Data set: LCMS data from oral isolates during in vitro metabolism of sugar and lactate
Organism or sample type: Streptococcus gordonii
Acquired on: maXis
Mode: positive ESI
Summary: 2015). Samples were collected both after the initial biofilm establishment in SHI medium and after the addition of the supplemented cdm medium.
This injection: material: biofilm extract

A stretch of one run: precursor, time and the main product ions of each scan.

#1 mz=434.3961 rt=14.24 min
150.1253: 9
151.0362: 11
167.0875: 10
167.9943: 15
169.0044: 9
169.9890: 12
171.1743: 12
216.9236: 9
224.1347: 8
227.0941: 10
242.0027: 9
309.2359: 8
309.9854: 10
312.3269: 10
320.8643: 7
368.3916: 28
369.3875: 15
390.2356: 9
390.3683: 45
391.3719: 81
392.3769: 22
393.1976: 9
407.3118: 8
429.6816: 8
431.3292: 10
432.3569: 21
432.4583: 8
434.3968: 100

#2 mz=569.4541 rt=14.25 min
122.0982: 3
131.0872: 3
134.0938: 3
136.1144: 6
150.1262: 24
158.9644: 4
203.1843: 3
223.1228: 3
262.1775: 3
284.3049: 3
311.2899: 5
362.9257: 4
485.3092: 3
505.4207: 4
525.3964: 4
526.4186: 8
528.4286: 4
530.4308: 4
536.4910: 3
554.6034: 4
566.4134: 3
566.5853: 4
566.7850: 3
567.4285: 6
567.4758: 3
567.5567: 5
567.5913: 4
569.4543: 100

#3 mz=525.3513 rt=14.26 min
109.0501: 9
151.1512: 7
178.9949: 8
204.1016: 7
244.0816: 7
254.2938: 13
270.2841: 17
282.3115: 7
284.3182: 10
297.3260: 7
298.3361: 7
299.3457: 7
334.3212: 7
369.2084: 11
381.3188: 14
483.3604: 21
483.4565: 7
485.3707: 8
486.9547: 9
487.3909: 13
520.3723: 7
522.5089: 12
522.5911: 68
523.4177: 20
523.5073: 13
523.5632: 40
523.5971: 49
525.3512: 100

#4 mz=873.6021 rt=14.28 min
150.1261: 34
151.1301: 31
162.1316: 12
164.1422: 13
166.9152: 13
217.1039: 15
243.9384: 12
270.9696: 14
365.1453: 13
410.1767: 14
469.4385: 13
498.9155: 18
509.8839: 15
562.4889: 17
564.5555: 16
633.5671: 21
653.2872: 17
721.5641: 13
739.5266: 13
866.6609: 15
869.6489: 13
869.7017: 16
870.4968: 15
870.7412: 12
871.2780: 17
871.5165: 13
871.6976: 32
873.6021: 100

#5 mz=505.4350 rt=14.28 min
137.1135: 20
174.1345: 18
187.1508: 18
217.1729: 18
223.0663: 20
236.2172: 17
246.9785: 18
251.1306: 20
265.9613: 16
307.1467: 17
435.3562: 17
436.2863: 19
444.3928: 18
461.3723: 18
463.3512: 30
464.4136: 18
464.9819: 18
466.2444: 16
467.3302: 29
468.1802: 18
476.4021: 22
477.4235: 19
485.4012: 21
502.1525: 16
502.4485: 23
503.2710: 17
503.4226: 45
505.4394: 100

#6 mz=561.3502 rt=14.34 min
54.9489: 16
109.1021: 12
135.1064: 12
150.1271: 43
151.1328: 25
156.1368: 15
169.0019: 12
172.1183: 13
216.1487: 13
260.0872: 13
266.0815: 12
310.3136: 87
310.3746: 13
311.3188: 32
354.8918: 14
372.2333: 29
373.2356: 24
374.2318: 34
516.4197: 13
521.3734: 14
523.3931: 15
558.4962: 50
558.5562: 27
559.3799: 16
559.4442: 24
559.4879: 28
559.5488: 13
561.3485: 100

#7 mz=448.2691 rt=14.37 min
92.0523: 6
110.0123: 6
135.0013: 7
136.0088: 8
136.0267: 9
167.9931: 74
168.9992: 7
169.9994: 8
181.0938: 6
194.0081: 6
196.1206: 7
243.9229: 6
243.9446: 16
267.1667: 6
273.2515: 6
282.2744: 6
382.3008: 8
407.0227: 9
407.3239: 7
409.3266: 8
420.3518: 7
428.3461: 7
430.2718: 7
433.3486: 6
445.3447: 7
446.2828: 7
446.3796: 16
448.2695: 100

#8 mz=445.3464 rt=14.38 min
108.0837: 49
109.0999: 34
134.0961: 27
134.9998: 25
151.1314: 32
158.9618: 33
167.9933: 100
168.9889: 33
172.1129: 37
201.1666: 35
210.0035: 30
226.9467: 28
312.0385: 40
317.9194: 29
347.2564: 37
373.1943: 27
381.2962: 34
388.2880: 31
403.0211: 39
407.0146: 35
407.3198: 27
425.3240: 34
426.2480: 26
428.3996: 29
443.3360: 79
443.3948: 27
443.6546: 37
445.3419: 93

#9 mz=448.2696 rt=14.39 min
121.1039: 9
128.1393: 11
135.0147: 7
136.0272: 8
163.1466: 9
165.9805: 9
167.9930: 100
168.9936: 17
169.9933: 12
173.1142: 8
205.0493: 8
222.1100: 6
226.9505: 10
227.1658: 7
263.2191: 9
270.2363: 8
282.2790: 7
285.1623: 9
381.9723: 8
382.1473: 7
405.1253: 7
407.3330: 8
425.3318: 9
445.3073: 8
445.3474: 15
446.3452: 7
446.3802: 13
448.2704: 74

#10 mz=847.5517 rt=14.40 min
107.9306: 10
135.1102: 9
136.1131: 10
150.1274: 75
151.1322: 15
158.9617: 8
172.1139: 12
217.1023: 22
270.9815: 15
466.2525: 8
497.2986: 12
501.3495: 11
525.3273: 12
597.4160: 8
665.5439: 10
699.5481: 8
701.6183: 8
727.6115: 8
779.5597: 100
780.5598: 66
781.5769: 12
783.6436: 9
843.6484: 10
844.5393: 12
844.6793: 14
845.4384: 10
845.6057: 11
847.5496: 9

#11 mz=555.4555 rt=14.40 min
109.0998: 10
136.1140: 17
150.1292: 16
158.9667: 9
196.1065: 10
200.1008: 11
213.1674: 9
216.9176: 15
243.9444: 10
244.9775: 10
261.1631: 11
264.2714: 16
268.3062: 9
281.2639: 12
324.3313: 15
374.2905: 9
451.4981: 11
513.4124: 30
514.4170: 15
515.4272: 13
516.4475: 11
552.3647: 9
552.4566: 10
552.5445: 21
552.6303: 17
553.4434: 27
553.5461: 19
555.4543: 100

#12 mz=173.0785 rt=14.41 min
119.0758: 10
133.0748: 9
144.0839: 11
145.0722: 6
156.0820: 6
158.0924: 8
160.1006: 9
173.0788: 100

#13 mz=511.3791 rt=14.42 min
126.1379: 9
151.1268: 10
188.1378: 12
212.1020: 11
226.9442: 12
254.2620: 10
255.2045: 10
256.2594: 9
270.9808: 13
284.2907: 12
284.3265: 9
285.2568: 9
296.0904: 9
311.2622: 9
445.3373: 9
469.3439: 20
470.1460: 10
471.3592: 34
472.3604: 9
473.3761: 16
492.4747: 16
508.3832: 37
508.4834: 17
508.5797: 100
509.3763: 34
509.4828: 11
509.5780: 82
511.3799: 45

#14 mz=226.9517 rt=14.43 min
123.1277: 36
128.1486: 54
133.0749: 42
142.1587: 52
146.0784: 47
149.1419: 48
156.1392: 46
158.1876: 52
158.9630: 59
163.0986: 35
164.0302: 58
166.0628: 52
167.1431: 48
170.0878: 53
170.1552: 57
184.2043: 54
185.1173: 44
186.1015: 39
189.1219: 44
208.1677: 100
208.1993: 53
209.1337: 22
210.1278: 43
211.1098: 42
212.1404: 56
224.8774: 27
225.1348: 59

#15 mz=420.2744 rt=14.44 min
124.0212: 14
135.0034: 16
136.0289: 16
136.9109: 14
145.9798: 15
151.0779: 20
158.9595: 12
159.1151: 14
163.0707: 18
167.9967: 78
199.1452: 19
217.1203: 14
218.9174: 14
226.9523: 32
236.9337: 14
253.2039: 12
263.0549: 14
331.2536: 15
349.2920: 13
352.9130: 30
372.3493: 15
373.3062: 13
378.2868: 13
392.2948: 14
402.2950: 16
418.3388: 24
418.4127: 22
420.2755: 100

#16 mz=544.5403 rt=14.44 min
135.0026: 35
150.1272: 51
167.9955: 15
243.1156: 13
247.1007: 17
249.2609: 13
257.1328: 14
270.9723: 14
299.1769: 22
310.3256: 13
317.2104: 12
318.8856: 13
327.1768: 15
343.2371: 13
351.2698: 15
359.2008: 100
378.3681: 13
406.9588: 14
414.2783: 14
477.3977: 13
501.4247: 25
504.3274: 38
505.3341: 14
506.3224: 22
541.5415: 13
542.4688: 39
542.5574: 22
544.5357: 42

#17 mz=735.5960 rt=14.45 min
107.0827: 11
126.0039: 11
135.0034: 14
136.1150: 12
137.1346: 12
150.1283: 100
151.1323: 34
164.1322: 11
184.0737: 54
187.0802: 12
190.1496: 11
226.9474: 12
430.9272: 18
445.9636: 11
464.8878: 11
467.4617: 11
532.9120: 13
597.4609: 14
597.4998: 13
599.4813: 14
650.9803: 11
662.2454: 11
714.7593: 11
731.5965: 15
732.5485: 13
733.5912: 64
733.7391: 14
735.6025: 83

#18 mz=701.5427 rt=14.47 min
122.0905: 7
125.0035: 7
135.0021: 6
136.1122: 11
150.1277: 100
151.1293: 10
173.0777: 10
184.0762: 25
185.0792: 6
217.1054: 9
218.1035: 7
226.9526: 8
308.2882: 10
362.9250: 9
430.9121: 14
497.2409: 8
498.9023: 11
563.5377: 26
564.5454: 9
566.8917: 7
629.5980: 9
631.4904: 8
632.1873: 6
698.5928: 9
699.4698: 7
699.5711: 7
699.6483: 8
701.5375: 66

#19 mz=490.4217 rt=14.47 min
125.0939: 12
135.0010: 14
146.0999: 12
150.1253: 11
173.0855: 13
177.0551: 12
179.0588: 13
195.0580: 46
216.9236: 22
218.9173: 14
255.1995: 12
261.1215: 11
270.3230: 14
302.2899: 11
309.1414: 12
318.3133: 12
324.3289: 12
340.3286: 15
423.3561: 12
447.3588: 17
449.3738: 15
451.2914: 13
464.3897: 11
471.2813: 11
487.3103: 13
487.3907: 13
488.4212: 14
490.4272: 100

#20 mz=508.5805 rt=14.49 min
132.9813: 8
135.0032: 8
150.1252: 21
154.0694: 8
157.1378: 9
242.2843: 8
254.2480: 29
272.2542: 12
282.2778: 34
283.2567: 8
283.2794: 8
295.3200: 8
300.2873: 19
310.3119: 7
381.3285: 8
451.2868: 8
469.2570: 9
469.3490: 21
477.4100: 7
487.3716: 7
492.5653: 8
504.4649: 7
505.3835: 10
505.4438: 10
506.3410: 10
506.3854: 13
506.4666: 15
508.5782: 100

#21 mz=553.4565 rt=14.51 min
111.1193: 4
135.0056: 7
150.1313: 4
172.1155: 3
225.1309: 4
226.9523: 5
247.0942: 3
247.2412: 3
252.2703: 4
264.2685: 6
282.2781: 3
294.3122: 3
406.9544: 3
504.5055: 3
511.3968: 4
511.4943: 4
513.3945: 5
514.4227: 3
516.4373: 3
534.5200: 4
550.4449: 3
550.5407: 12
550.6241: 5
551.3491: 4
551.4360: 8
551.5452: 4
551.6299: 9
553.4575: 100

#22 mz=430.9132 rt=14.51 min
136.1109: 7
148.1121: 14
149.1126: 10
150.1319: 9
151.1341: 8
158.9659: 24
161.0665: 9
162.0555: 9
167.0515: 11
217.1142: 9
218.2123: 9
226.9509: 100
227.9548: 7
228.9543: 7
229.1320: 5
254.9103: 7
294.9442: 12
311.2921: 10
362.9243: 7
363.0907: 8
389.2259: 6
389.3358: 9
406.3524: 6
415.2628: 9
428.2349: 4
428.3378: 6
428.4202: 6
429.3228: 6

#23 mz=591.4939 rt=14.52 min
135.1023: 7
136.1093: 9
149.1321: 8
150.1276: 100
151.1305: 7
167.9917: 7
238.0468: 7
260.9543: 6
283.2636: 12
309.2220: 7
342.1573: 9
405.2139: 7
464.9003: 8
486.4365: 7
494.1969: 7
549.4119: 8
551.4242: 7
552.4401: 9
571.4234: 7
571.4567: 12
587.4331: 7
588.5463: 16
588.9342: 7
589.3827: 12
589.4390: 19
589.4921: 12
589.5535: 12
591.4908: 27
